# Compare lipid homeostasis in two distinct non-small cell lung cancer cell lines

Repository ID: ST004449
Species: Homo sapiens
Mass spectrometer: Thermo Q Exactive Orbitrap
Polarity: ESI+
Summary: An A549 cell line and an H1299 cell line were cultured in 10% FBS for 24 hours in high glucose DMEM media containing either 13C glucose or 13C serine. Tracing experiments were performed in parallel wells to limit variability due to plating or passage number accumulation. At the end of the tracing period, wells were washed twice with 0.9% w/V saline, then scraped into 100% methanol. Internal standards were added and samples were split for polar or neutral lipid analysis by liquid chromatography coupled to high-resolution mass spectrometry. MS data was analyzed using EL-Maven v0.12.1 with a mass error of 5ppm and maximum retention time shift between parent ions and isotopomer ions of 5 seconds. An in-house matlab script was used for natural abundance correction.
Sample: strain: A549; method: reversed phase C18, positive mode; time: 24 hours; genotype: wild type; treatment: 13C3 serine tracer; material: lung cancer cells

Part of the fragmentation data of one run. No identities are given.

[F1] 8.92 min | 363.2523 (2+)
# mass	I
57.0700	740
99.1165	25
149.0230	999

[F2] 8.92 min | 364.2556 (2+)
# mass	I
57.0700	999
58.0733	229
99.1167	37
149.0231	895
150.0264	575
154.3387	28
192.7198	30
203.0529	29
218.4148	32
306.8510	49

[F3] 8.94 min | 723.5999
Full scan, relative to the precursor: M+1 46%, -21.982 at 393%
# mass	I
53.9039	14
124.0428	15
144.1393	19
292.2235	17
646.0865	20
723.5987	999

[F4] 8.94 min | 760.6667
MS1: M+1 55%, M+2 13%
# mass	I
59.0603	57
60.0557	999
196.0779	35
298.1716	36
385.8961	37
486.9417	37
502.0143	33
517.6893	38
615.4295	34
640.8800	37

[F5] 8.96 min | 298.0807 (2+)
# mass	I
91.0572	20
267.9994	35
282.0506	105
284.0300	193
300.0615	999

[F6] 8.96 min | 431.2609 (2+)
# mass	I
54.2499	54
54.3664	55
55.2190	62
98.9839	999
121.1358	83
202.2045	71
208.9517	83
395.0005	80
415.5868	77

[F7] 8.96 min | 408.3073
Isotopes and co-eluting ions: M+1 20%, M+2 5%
# mass	I
81.0184	999
94.0261	375
136.0728	94
150.0890	139
164.1044	174
178.1201	185
192.1360	102
206.1516	119
250.1775	590
266.1725	119

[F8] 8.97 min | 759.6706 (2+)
# mass	I
59.0605	999
76.8965	41
78.4563	40
78.8001	39
106.8771	44
143.7894	46
186.0814	39
557.8818	44
700.2905	44
745.3976	42

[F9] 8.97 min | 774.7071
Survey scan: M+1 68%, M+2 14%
# mass	I
58.0651	45
74.0963	999
121.1025	27
217.1117	27
251.1848	25
266.0003	24
356.3734	24

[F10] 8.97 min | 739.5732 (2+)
# mass	I
59.0604	684
60.3629	140
66.5894	141
105.5561	149
165.4563	158
176.8743	169
215.2199	149
218.0533	148
272.7852	139
739.5775	999

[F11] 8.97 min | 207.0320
# mass	I
60.0556	679
100.0813	384
119.0860	447
133.1005	569
160.1802	394
179.0600	392
207.0321	999

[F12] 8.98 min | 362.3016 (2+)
# mass	I
55.1149	89
66.4445	79
70.6521	85
80.8584	97
91.2253	108
91.9916	196
160.3397	99
210.0478	229
262.8204	101
362.3025	999
